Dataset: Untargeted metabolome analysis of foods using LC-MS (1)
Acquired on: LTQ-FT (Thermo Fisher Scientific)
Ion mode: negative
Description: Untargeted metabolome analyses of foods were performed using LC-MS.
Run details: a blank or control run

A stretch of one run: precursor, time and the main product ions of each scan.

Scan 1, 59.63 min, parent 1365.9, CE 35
20-100%: 421.9	1347.9.

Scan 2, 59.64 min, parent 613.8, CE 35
0-5%: 371.0. 5-20%: 201.0	442.1	468.3	517.3	542.3	585.6. 20-100%: 523.1	545.5	553.2	567.4	570.3	574.9	595.6.

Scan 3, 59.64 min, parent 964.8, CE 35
5-20%: 624.2	715.3	942.5	946.2. 20-100%: 524.0	811.7	894.3	900.2	921.0	934.2.

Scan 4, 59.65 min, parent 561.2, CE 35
5-20%: 361.9. 20-100%: 257.1	373.5	450.7	469.2	480.2	496.8	498.1	514.8	515.7	517.6	543.2	552.0	552.6.

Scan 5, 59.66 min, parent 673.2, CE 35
20-100%: 480.8	522.6	540.5	549.0	582.5	588.6	604.9	627.0	628.0	637.2	641.7	646.7	655.2	658.3.

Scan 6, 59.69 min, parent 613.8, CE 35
5-20%: 416.9	613.9. 20-100%: 354.2	522.0	544.9	547.2	552.2	567.2	568.8	577.4	582.5	586.4	595.0	596.8.

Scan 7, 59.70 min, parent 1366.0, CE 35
20-100%: 1205.7	1346.8.

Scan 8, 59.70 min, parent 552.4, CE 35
5-20%: 221.8	434.2	476.1	492.6	499.3	508.8	516.2	524.0. 20-100%: 456.3	506.2	534.1	535.0	535.7	550.4.

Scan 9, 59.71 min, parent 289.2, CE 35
0-5%: 227.2	244.0	253.4. 20-100%: 271.2.

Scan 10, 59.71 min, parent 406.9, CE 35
0-5%: 296.1	306.0	309.3	338.9	344.5	366.1. 5-20%: 360.2	361.2	362.9	371.0	384.9. 20-100%: 293.0	310.9	389.0.

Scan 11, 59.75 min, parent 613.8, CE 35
20-100%: 264.2	406.9	517.2	520.1	549.9	552.5	567.5	568.6	569.9	573.4	583.4	595.3	596.2	596.8.

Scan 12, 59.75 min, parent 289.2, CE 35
20-100%: 271.2.

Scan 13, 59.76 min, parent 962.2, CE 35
5-20%: 499.3	962.6. 20-100%: 571.3	834.9	858.0	898.2	903.6	916.6	929.4	944.0.

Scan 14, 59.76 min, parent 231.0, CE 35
5-20%: 68.9	117.1	164.2	181.1	185.0	189.3	203.0	213.6. 20-100%: 168.9	187.1	194.9	205.1	213.0	215.3.

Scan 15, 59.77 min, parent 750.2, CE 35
20-100%: 597.9	630.0	648.1	650.8	668.8	691.4	692.3	693.3	703.5	705.9	717.0	727.6	728.5	731.8.

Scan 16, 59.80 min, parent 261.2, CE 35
0-5%: 245.1. 20-100%: 243.2.

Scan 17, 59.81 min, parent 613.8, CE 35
20-100%: 282.9	325.0	485.0	517.6	524.1	543.0	546.1	546.8	565.7	567.6	586.0	595.6	597.2	598.9.

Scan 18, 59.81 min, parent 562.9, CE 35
5-20%: 378.5	393.5	427.1	491.5	524.1	540.3. 20-100%: 353.3	402.9	482.1	516.9	517.7	544.6	545.4	563.1.

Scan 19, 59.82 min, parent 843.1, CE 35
5-20%: 658.9	682.8	719.7	781.5. 20-100%: 586.4	634.0	705.7	737.3	744.8	747.4	774.6	815.5	824.1	825.1.

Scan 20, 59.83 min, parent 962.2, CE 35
5-20%: 874.3	917.0	918.8	920.8. 20-100%: 811.3	897.7	925.4	944.1	945.5	949.0.

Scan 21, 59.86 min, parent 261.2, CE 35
0-5%: 217.0	245.2. 20-100%: 243.1.

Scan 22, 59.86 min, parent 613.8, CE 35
5-20%: 505.1	559.1	604.7. 20-100%: 421.5	430.2	508.9	510.1	531.3	537.9	546.3	567.2	591.6	596.2	614.0.

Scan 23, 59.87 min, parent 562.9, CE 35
20-100%: 395.0	417.2	419.6	478.2	489.0	500.4	501.5	510.9	516.4	518.9	527.5	531.4	535.9	544.9.

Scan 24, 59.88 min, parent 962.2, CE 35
20-100%: 858.0	900.6	908.1	911.0	944.8	962.6.

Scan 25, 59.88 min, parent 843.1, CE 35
20-100%: 473.5	568.1	644.0	657.0	719.7	758.4	774.7	796.7	814.7	824.0	824.9	825.8.

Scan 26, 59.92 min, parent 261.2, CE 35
0-5%: 217.0	245.3. 20-100%: 243.1.

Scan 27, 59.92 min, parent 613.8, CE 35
20-100%: 254.0	273.2	293.0	451.1	517.3	537.5	554.0	566.7	594.2	595.0	595.9	597.4	605.4	613.7.

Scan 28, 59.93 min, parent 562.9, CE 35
5-20%: 140.7	451.2	464.3	527.1. 20-100%: 333.0	403.4	447.3	466.4	469.6	500.9	516.4	517.4	540.8	544.5.

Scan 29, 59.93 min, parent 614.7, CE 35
5-20%: 335.4	450.9	556.2	582.3. 20-100%: 414.0	446.1	464.0	546.7	567.8	569.9	571.8	597.0	605.6	606.4.

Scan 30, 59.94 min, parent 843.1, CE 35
5-20%: 367.9	707.1. 20-100%: 751.0	778.9	784.6	798.7	811.2.

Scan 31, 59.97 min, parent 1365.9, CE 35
20-100%: 1106.3.

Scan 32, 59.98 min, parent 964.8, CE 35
20-100%: 890.4	918.7	924.4	943.1	946.4	964.6.

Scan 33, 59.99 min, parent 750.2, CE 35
5-20%: 533.2	704.6. 20-100%: 350.5	663.1	685.6	692.1	703.5	712.3	728.6	731.8.

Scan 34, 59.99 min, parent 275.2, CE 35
0-5%: 229.1	259.2. 20-100%: 257.1.

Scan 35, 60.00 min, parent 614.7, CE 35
20-100%: 312.9	330.0	457.4	479.1	518.4	541.0	547.0	555.4	568.1	569.0	570.3	595.1	597.0	605.7.

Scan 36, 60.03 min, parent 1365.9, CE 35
20-100%: 1205.8	1347.3	1366.1.

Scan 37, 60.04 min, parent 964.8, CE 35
5-20%: 921.7	964.7. 20-100%: 508.2	739.4	801.4	911.4	917.9	929.1.

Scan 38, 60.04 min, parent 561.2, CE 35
5-20%: 415.2	517.3	534.4. 20-100%: 315.2	329.3	337.4	463.3	465.3	503.1	514.6	525.0	542.7	543.7	551.9.

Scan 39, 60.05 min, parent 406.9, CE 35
0-5%: 266.8	291.2	305.6	320.9	343.3	358.4	369.0	387.9. 5-20%: 360.1	361.2	362.9. 20-100%: 293.0	311.0	389.1.

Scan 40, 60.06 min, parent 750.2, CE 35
20-100%: 443.0	652.6	703.9	704.6	725.0	731.7	733.1	734.7.

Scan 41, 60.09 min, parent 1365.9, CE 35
20-100%: 1205.9.

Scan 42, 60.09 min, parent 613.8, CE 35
5-20%: 445.0	521.1	530.2	551.8. 20-100%: 331.2	517.4	545.3	567.6	568.3	570.9	576.0	595.5	596.3	613.7.

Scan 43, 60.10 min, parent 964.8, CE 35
5-20%: 579.2	920.2. 20-100%: 892.2.

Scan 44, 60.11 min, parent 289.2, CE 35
0-5%: 245.3	273.1. 5-20%: 227.3. 20-100%: 271.3.

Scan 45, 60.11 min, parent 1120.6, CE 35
20-100%: 1039.3	1067.2	1082.0	1109.0.

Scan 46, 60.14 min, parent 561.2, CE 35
5-20%: 365.8	461.3	464.2	473.0	489.3	522.8	542.0	546.3	547.7. 20-100%: 301.0	515.2	517.2	543.1	543.8.

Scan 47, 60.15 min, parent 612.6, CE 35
5-20%: 370.0	568.5	604.8. 20-100%: 457.4	460.4	465.9	506.9	516.3	564.2	565.7	569.4	582.1	593.7	594.9.

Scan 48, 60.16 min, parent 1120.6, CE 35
5-20%: 1023.0. 20-100%: 653.2	1022.3	1074.4	1097.6	1120.4.

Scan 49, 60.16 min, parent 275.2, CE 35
0-5%: 231.0	259.2. 20-100%: 257.2.

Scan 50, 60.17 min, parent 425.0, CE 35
20-100%: 296.3	297.1	353.4	360.2	363.2	365.2	366.3	378.1	380.8	383.9	389.5	405.9	407.1	415.5.

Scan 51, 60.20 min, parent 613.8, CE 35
20-100%: 458.1	470.8	472.5	527.1	561.7	563.5	566.8	568.0	569.0	570.0	571.9	582.0	592.9	595.2.

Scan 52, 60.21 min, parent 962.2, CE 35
5-20%: 870.1	899.8	962.2. 20-100%: 877.0	878.4	938.8	943.9.

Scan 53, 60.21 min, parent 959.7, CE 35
20-100%: 799.8	886.2	891.4	934.3	941.1.

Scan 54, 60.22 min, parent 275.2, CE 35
0-5%: 228.8	231.0	259.0. 20-100%: 257.2.

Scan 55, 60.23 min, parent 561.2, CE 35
5-20%: 425.1	471.7	476.7	499.6	501.4	514.2	543.8	544.4. 20-100%: 276.7	487.0	505.9	515.1	517.0	542.9.

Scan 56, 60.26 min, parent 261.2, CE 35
0-5%: 217.1	245.2. 20-100%: 243.1.

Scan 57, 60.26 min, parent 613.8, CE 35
5-20%: 418.3	517.3	552.8	577.4	599.3. 20-100%: 471.1	529.2	566.9	567.7	578.4	592.3	595.2	595.9	613.9.

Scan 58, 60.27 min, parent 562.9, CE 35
5-20%: 467.4	526.4. 20-100%: 223.0	350.0	466.6	495.0	499.2	500.8	516.3	517.1	527.6	544.1	545.1	550.0.

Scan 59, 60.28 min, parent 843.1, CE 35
5-20%: 483.2	756.2	777.9	784.7	835.4. 20-100%: 694.6	760.9	775.3	780.9	788.6	797.0	804.3	812.4	825.0.

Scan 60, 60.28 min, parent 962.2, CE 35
5-20%: 918.8. 20-100%: 731.0	886.0	901.2	905.4	962.4.
